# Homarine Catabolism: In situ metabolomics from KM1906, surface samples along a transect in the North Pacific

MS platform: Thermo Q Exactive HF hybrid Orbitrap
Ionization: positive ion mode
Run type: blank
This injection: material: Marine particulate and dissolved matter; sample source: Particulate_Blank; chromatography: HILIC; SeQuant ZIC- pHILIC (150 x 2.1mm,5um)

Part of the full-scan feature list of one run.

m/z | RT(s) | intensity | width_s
169.122 | 254 | 2.7e4 | 7
312.229 | 255 | 3.0e4 | 69
335.978 | 255 | 2.6e4 | 68
228.232 | 256 | 3.7e4 | 191
162.985 | 256 | 2.4e4 | 85
214.180 | 256 | 2.4e4 | 95
94.546 | 257 | 6.8e4 | 18
227.201 | 257 | 2.8e4 | 81
590.064 | 259 | 4.7e4 | 33
258.279 | 259 | 2.6e4 | 39
438.379 | 260 | 3.3e4 | 77
284.295 | 260 | 2.7e4 | 34
359.966 | 260 | 2.7e4 | 16
384.157 | 261 | 3.4e4 | 30
186.185 | 261 | 3.0e4 | 75
302.306 | 261 | 2.7e4 | 177
405.135 | 261 | 2.4e4 | 44
241.004 | 262 | 4.4e4 | 41
216.095 | 262 | 2.7e4 | 28
185.165 | 262 | 2.4e4 | 37
368.098 | 264 | 6.1e4 | 17
109.076 | 264 | 2.8e4 | 66
340.083 | 264 | 2.8e4 | 17
532.011 | 264 | 2.8e4 | 26
412.390 | 264 | 2.6e4 | 7
84.081 | 265 | 2.7e4 | 92
73.077 | 266 | 7.4e4 | 10
94.546 | 268 | 9.2e4 | 17
318.300 | 269 | 2.6e4 | 27
197.129 | 269 | 2.4e4 | 41
298.165 | 269 | 2.5e4 | 34
170.060 | 270 | 3.7e4 | 20
244.264 | 270 | 3.7e4 | 126
413.987 | 271 | 2.9e4 | 103
107.967 | 272 | 2.5e4 | 25
318.028 | 273 | 2.9e4 | 88
154.086 | 273 | 2.6e4 | 55
95.050 | 275 | 3.3e4 | 19
327.078 | 278 | 2.7e4 | 68
275.277 | 278 | 2.5e4 | 62
197.097 | 278 | 2.4e4 | 32
135.097 | 282 | 6.5e4 | 9
169.002 | 282 | 4.0e4 | 68
85.052 | 285 | 5.4e4 | 8
123.056 | 285 | 3.3e4 | 34
97.051 | 285 | 3.3e4 | 12
134.090 | 286 | 7.1e4 | 15
96.056 | 286 | 4.8e4 | 19
120.056 | 286 | 4.3e4 | 10
84.056 | 286 | 2.9e4 | 13
87.056 | 289 | 3.5e4 | 7
151.092 | 291 | 3.9e4 | 32
95.050 | 291 | 3.5e4 | 8
135.097 | 293 | 8.3e4 | 11
93.041 | 294 | 7.8e4 | 332
91.030 | 295 | 1.0e5 | 46
180.096 | 295 | 4.5e4 | 35
218.212 | 295 | 3.4e4 | 45
94.546 | 295 | 9.1e4 | 28
134.090 | 296 | 8.4e4 | 7
193.134 | 296 | 2.7e4 | 34
133.084 | 297 | 4.7e4 | 33
437.346 | 297 | 3.0e4 | 110
108.081 | 297 | 2.4e4 | 55
182.109 | 298 | 5.2e4 | 32
135.097 | 299 | 9.5e4 | 7
134.090 | 299 | 7.5e4 | 17
95.050 | 299 | 2.9e4 | 18
318.300 | 300 | 2.7e4 | 28
229.072 | 302 | 2.4e4 | 12
135.097 | 306 | 8.8e4 | 17
94.547 | 307 | 7.0e4 | 24
191.164 | 308 | 2.4e4 | 35
143.084 | 308 | 8.8e4 | 5
136.076 | 308 | 2.5e4 | 39
94.547 | 309 | 6.3e4 | 6
196.116 | 309 | 2.8e4 | 16
413.987 | 309 | 2.5e4 | 34
359.205 | 310 | 3.2e4 | 34
157.170 | 312 | 3.2e4 | 56
275.176 | 312 | 2.6e4 | 21
98.090 | 313 | 3.8e4 | 5
681.484 | 313 | 2.6e4 | 6
90.092 | 314 | 9.1e4 | 29
82.053 | 314 | 3.3e4 | 131
99.092 | 314 | 2.9e4 | 28
473.959 | 314 | 2.7e4 | 7
133.134 | 314 | 2.7e4 | 65
170.060 | 315 | 5.4e4 | 26
310.061 | 315 | 2.6e4 | 31
103.051 | 316 | 5.6e4 | 12
332.186 | 316 | 4.2e4 | 28
663.454 | 316 | 3.4e4 | 15
210.197 | 316 | 3.2e4 | 48
310.045 | 317 | 3.3e4 | 5
84.012 | 317 | 2.8e4 | 41
424.364 | 317 | 2.4e4 | 12
227.212 | 318 | 5.5e4 | 58
271.274 | 318 | 4.0e4 | 42
165.991 | 318 | 3.6e4 | 315
98.091 | 319 | 9.9e4 | 7
195.110 | 319 | 4.9e4 | 15
105.034 | 319 | 4.0e4 | 13
110.072 | 319 | 3.2e4 | 7
294.952 | 319 | 7.5e4 | 255
392.288 | 319 | 4.9e4 | 36
396.037 | 319 | 4.2e4 | 17
127.125 | 319 | 3.8e4 | 17
205.086 | 319 | 3.3e4 | 16
262.144 | 319 | 3.1e4 | 183
178.123 | 319 | 3.1e4 | 128
366.373 | 319 | 2.8e4 | 194
197.129 | 319 | 2.5e4 | 46
103.956 | 319 | 2.4e4 | 5
344.299 | 319 | 2.4e4 | 7
245.194 | 320 | 3.4e4 | 183
394.353 | 320 | 2.8e4 | 40
424.264 | 321 | 8.7e4 | 404
95.050 | 321 | 4.4e4 | 10
160.181 | 321 | 3.9e4 | 21
330.264 | 322 | 3.5e4 | 24
384.979 | 322 | 2.8e4 | 5
256.166 | 323 | 2.7e4 | 7
166.086 | 324 | 4.5e4 | 32
112.062 | 325 | 9.3e4 | 14
411.989 | 325 | 8.0e4 | 30
590.064 | 325 | 6.0e4 | 5
258.206 | 325 | 5.5e4 | 93
286.213 | 325 | 4.9e4 | 5
229.199 | 325 | 4.0e4 | 72
108.081 | 325 | 2.6e4 | 4
122.547 | 326 | 4.4e4 | 19
343.154 | 328 | 6.5e4 | 87
208.170 | 328 | 4.3e4 | 6
492.324 | 328 | 1.1e5 | 174
128.954 | 328 | 6.0e4 | 39
288.290 | 328 | 5.0e4 | 41
171.138 | 328 | 4.1e4 | 26
316.285 | 328 | 3.9e4 | 10
178.986 | 329 | 1.0e5 | 404
73.533 | 329 | 4.8e4 | 29
215.088 | 329 | 4.5e4 | 13
388.212 | 330 | 8.4e4 | 45
140.986 | 330 | 7.0e4 | 11
400.888 | 330 | 4.8e4 | 23
199.169 | 330 | 4.5e4 | 58
371.327 | 330 | 4.4e4 | 46
95.019 | 330 | 3.9e4 | 12
400.992 | 330 | 3.0e4 | 13
141.508 | 331 | 9.7e4 | 12
413.987 | 331 | 4.9e4 | 9
234.185 | 331 | 4.8e4 | 45
212.165 | 331 | 4.6e4 | 14
340.348 | 331 | 4.6e4 | 18
107.061 | 331 | 4.4e4 | 8
138.055 | 332 | 1.0e5 | 23
419.316 | 332 | 4.5e4 | 57
286.117 | 332 | 3.4e4 | 7
141.162 | 333 | 1.0e5 | 7
230.140 | 333 | 1.0e5 | 95
360.181 | 333 | 8.1e4 | 14
91.042 | 333 | 5.4e4 | 6
103.087 | 333 | 4.9e4 | 28
420.333 | 333 | 4.1e4 | 10
140.986 | 334 | 7.2e4 | 5
391.961 | 334 | 6.3e4 | 189
227.519 | 334 | 5.1e4 | 14
109.102 | 334 | 5.0e4 | 7
278.995 | 334 | 4.5e4 | 11
680.481 | 334 | 4.4e4 | 48
99.056 | 334 | 4.0e4 | 9
78.035 | 335 | 7.3e4 | 14
384.359 | 335 | 4.9e4 | 52
153.074 | 335 | 4.6e4 | 6
297.041 | 336 | 5.1e4 | 18
180.982 | 336 | 4.3e4 | 44
123.462 | 336 | 3.7e4 | 13
203.139 | 337 | 6.7e4 | 72
475.298 | 337 | 5.9e4 | 20
199.181 | 337 | 5.1e4 | 10
78.035 | 338 | 9.1e4 | 12
119.061 | 338 | 9.0e4 | 22
190.050 | 338 | 6.8e4 | 211
151.097 | 338 | 6.0e4 | 24
273.254 | 338 | 4.9e4 | 39
95.050 | 338 | 4.8e4 | 24
79.042 | 338 | 4.4e4 | 22
73.077 | 338 | 1.0e5 | 8
464.374 | 338 | 5.8e4 | 22
125.108 | 338 | 5.6e4 | 11
182.118 | 338 | 4.8e4 | 28
123.509 | 338 | 4.3e4 | 13
142.519 | 338 | 4.3e4 | 11
708.512 | 339 | 8.8e4 | 24
227.522 | 339 | 7.0e4 | 37
357.099 | 339 | 5.6e4 | 199
286.213 | 339 | 4.8e4 | 11
161.096 | 340 | 7.7e4 | 32
60.058 | 340 | 5.3e4 | 33
141.983 | 340 | 5.0e4 | 76
294.206 | 340 | 4.0e4 | 61
149.014 | 341 | 4.7e4 | 22
392.288 | 341 | 4.5e4 | 47
227.183 | 342 | 5.2e4 | 16
156.991 | 343 | 8.3e4 | 170
118.123 | 343 | 7.9e4 | 30
194.997 | 343 | 6.9e4 | 41
398.994 | 343 | 6.8e4 | 23
96.077 | 343 | 6.8e4 | 22
85.077 | 343 | 6.2e4 | 10
144.087 | 343 | 5.1e4 | 15
79.042 | 343 | 3.2e4 | 10
215.088 | 344 | 4.6e4 | 18
181.015 | 344 | 4.4e4 | 33
228.232 | 344 | 4.2e4 | 14
209.013 | 345 | 8.8e4 | 70
184.181 | 345 | 5.2e4 | 84
244.264 | 345 | 4.9e4 | 27
214.984 | 345 | 4.5e4 | 44
144.077 | 345 | 4.2e4 | 17
340.349 | 346 | 4.5e4 | 6
158.165 | 346 | 3.7e4 | 16
95.019 | 346 | 3.2e4 | 22
493.327 | 349 | 2.7e4 | 8
145.986 | 350 | 4.2e4 | 79
355.369 | 350 | 3.4e4 | 7
138.091 | 350 | 3.3e4 | 8
239.149 | 350 | 3.0e4 | 18
396.037 | 350 | 3.0e4 | 9
400.888 | 352 | 4.5e4 | 19
199.181 | 352 | 4.0e4 | 24
332.186 | 352 | 3.7e4 | 45
316.285 | 352 | 3.3e4 | 61
324.217 | 352 | 3.2e4 | 44
124.112 | 352 | 2.9e4 | 56
336.311 | 352 | 2.6e4 | 13
313.996 | 353 | 7.4e4 | 202
258.206 | 353 | 4.4e4 | 69
171.138 | 354 | 5.1e4 | 16
165.991 | 354 | 4.2e4 | 23
663.454 | 354 | 3.6e4 | 27
432.388 | 354 | 3.6e4 | 36
369.429 | 354 | 3.2e4 | 6
270.038 | 355 | 3.0e4 | 53
334.310 | 355 | 2.7e4 | 41
359.205 | 356 | 3.4e4 | 36
126.066 | 356 | 3.3e4 | 9
218.212 | 356 | 3.3e4 | 67
273.127 | 356 | 2.9e4 | 59
96.056 | 357 | 5.3e4 | 12
243.055 | 357 | 4.4e4 | 13
123.056 | 357 | 3.8e4 | 7
97.051 | 357 | 3.7e4 | 21
84.056 | 357 | 3.6e4 | 11
125.082 | 357 | 3.4e4 | 73
217.089 | 357 | 3.1e4 | 55
399.395 | 357 | 2.6e4 | 43
520.355 | 357 | 2.9e4 | 36
325.081 | 357 | 2.8e4 | 9
246.243 | 357 | 2.8e4 | 50
536.166 | 357 | 2.4e4 | 49
73.085 | 358 | 2.7e4 | 18
130.086 | 359 | 5.4e4 | 33
310.045 | 360 | 3.1e4 | 54
337.330 | 360 | 2.7e4 | 50
413.988 | 361 | 3.2e4 | 53
243.207 | 361 | 3.1e4 | 59
186.953 | 361 | 2.7e4 | 47
107.071 | 362 | 6.0e4 | 61
170.027 | 362 | 3.1e4 | 57
120.081 | 362 | 2.7e4 | 15
195.027 | 363 | 7.6e4 | 27
230.175 | 363 | 3.9e4 | 89
245.194 | 363 | 3.4e4 | 83
339.088 | 363 | 3.2e4 | 47
133.134 | 364 | 2.7e4 | 10
169.122 | 364 | 2.4e4 | 22
240.232 | 365 | 2.6e4 | 9
155.118 | 368 | 2.7e4 | 14
186.185 | 368 | 2.7e4 | 17
115.964 | 368 | 2.6e4 | 66
227.201 | 369 | 3.0e4 | 35
366.373 | 369 | 2.6e4 | 61
107.086 | 369 | 2.5e4 | 61
396.395 | 369 | 2.4e4 | 17
493.328 | 370 | 3.0e4 | 51
216.095 | 370 | 2.7e4 | 42
235.913 | 371 | 3.0e4 | 67
312.229 | 371 | 2.5e4 | 57
208.127 | 372 | 8.4e4 | 378
98.091 | 372 | 5.7e4 | 6
212.165 | 372 | 4.7e4 | 73
397.166 | 372 | 3.9e4 | 35
428.276 | 372 | 2.8e4 | 25
126.092 | 372 | 2.5e4 | 6
590.064 | 373 | 3.9e4 | 11
286.213 | 373 | 3.6e4 | 48
140.107 | 373 | 2.7e4 | 32
101.108 | 373 | 2.4e4 | 23
169.002 | 375 | 3.1e4 | 65
163.148 | 375 | 2.8e4 | 33
73.077 | 376 | 8.2e4 | 19
95.050 | 376 | 4.2e4 | 14
198.149 | 376 | 3.5e4 | 58
75.094 | 376 | 2.5e4 | 42
271.274 | 377 | 3.7e4 | 51
193.134 | 379 | 3.7e4 | 53
344.299 | 379 | 2.6e4 | 34
229.199 | 380 | 4.0e4 | 105
248.170 | 380 | 9.8e4 | 273
129.102 | 380 | 3.6e4 | 94
95.049 | 382 | 3.3e4 | 6
197.129 | 383 | 2.8e4 | 48
216.160 | 384 | 2.6e4 | 35
198.113 | 387 | 4.1e4 | 72
340.394 | 387 | 2.4e4 | 30
261.121 | 388 | 8.2e4 | 106
315.301 | 389 | 6.4e4 | 112
474.894 | 389 | 2.7e4 | 41
95.050 | 390 | 3.5e4 | 6
264.160 | 390 | 2.8e4 | 45
663.454 | 392 | 2.8e4 | 25
226.053 | 395 | 4.1e4 | 12
97.051 | 395 | 3.7e4 | 13
95.050 | 395 | 3.6e4 | 6
107.061 | 395 | 3.1e4 | 17
70.041 | 395 | 2.9e4 | 13
69.045 | 396 | 7.7e4 | 126
111.056 | 396 | 4.8e4 | 25
85.052 | 396 | 4.6e4 | 10
96.056 | 396 | 4.3e4 | 21
120.056 | 396 | 4.3e4 | 17
137.057 | 396 | 3.7e4 | 13
110.072 | 396 | 3.3e4 | 66
84.056 | 396 | 2.6e4 | 21
325.081 | 397 | 2.4e4 | 13
335.978 | 398 | 2.6e4 | 18
203.139 | 399 | 5.2e4 | 108
380.337 | 399 | 2.6e4 | 13
233.915 | 400 | 3.7e4 | 95
95.049 | 400 | 3.1e4 | 7
97.065 | 400 | 2.6e4 | 13
105.045 | 401 | 6.8e4 | 24
384.403 | 401 | 4.0e4 | 79
202.144 | 401 | 3.2e4 | 38
158.081 | 401 | 3.0e4 | 14
316.188 | 401 | 2.8e4 | 12
167.107 | 401 | 2.7e4 | 34
394.353 | 401 | 2.6e4 | 18
154.086 | 401 | 2.4e4 | 47
178.123 | 402 | 3.1e4 | 55
256.166 | 403 | 3.1e4 | 91
198.128 | 403 | 3.0e4 | 12
330.264 | 403 | 2.6e4 | 60
205.086 | 404 | 2.7e4 | 65
133.134 | 404 | 2.5e4 | 40
211.108 | 406 | 3.6e4 | 20
136.062 | 408 | 3.7e4 | 33
216.095 | 408 | 2.9e4 | 15
131.163 | 408 | 2.7e4 | 10
98.090 | 410 | 5.1e4 | 9
88.051 | 410 | 3.1e4 | 57
167.068 | 410 | 2.5e4 | 15
174.185 | 410 | 2.5e4 | 6
425.267 | 412 | 3.7e4 | 37
95.049 | 412 | 3.6e4 | 4
104.037 | 412 | 2.9e4 | 15
155.118 | 412 | 2.8e4 | 40
400.887 | 412 | 2.6e4 | 4
170.154 | 412 | 2.4e4 | 56
286.213 | 413 | 3.3e4 | 15
259.951 | 413 | 2.7e4 | 17
355.368 | 413 | 2.7e4 | 11
186.185 | 413 | 2.5e4 | 37
312.229 | 413 | 2.4e4 | 5
85.077 | 414 | 4.3e4 | 7
226.211 | 414 | 3.8e4 | 9
261.243 | 414 | 3.8e4 | 11
340.348 | 414 | 3.2e4 | 69
264.160 | 414 | 2.9e4 | 7
133.105 | 414 | 2.9e4 | 79
170.100 | 414 | 2.6e4 | 64
187.144 | 414 | 2.4e4 | 16
170.118 | 415 | 5.1e4 | 30
188.128 | 415 | 4.0e4 | 67
126.075 | 415 | 3.2e4 | 30
126.159 | 415 | 5.7e4 | 20
106.053 | 415 | 4.6e4 | 63
286.117 | 415 | 4.2e4 | 9
185.173 | 415 | 3.5e4 | 34
69.134 | 415 | 3.0e4 | 15
127.087 | 415 | 3.0e4 | 29
85.091 | 415 | 2.8e4 | 5
313.000 | 415 | 2.6e4 | 14
225.199 | 416 | 8.6e4 | 6
184.064 | 416 | 5.7e4 | 18
226.205 | 416 | 4.2e4 | 9
62.982 | 416 | 3.9e4 | 32
140.126 | 416 | 3.8e4 | 69
239.149 | 416 | 3.1e4 | 20
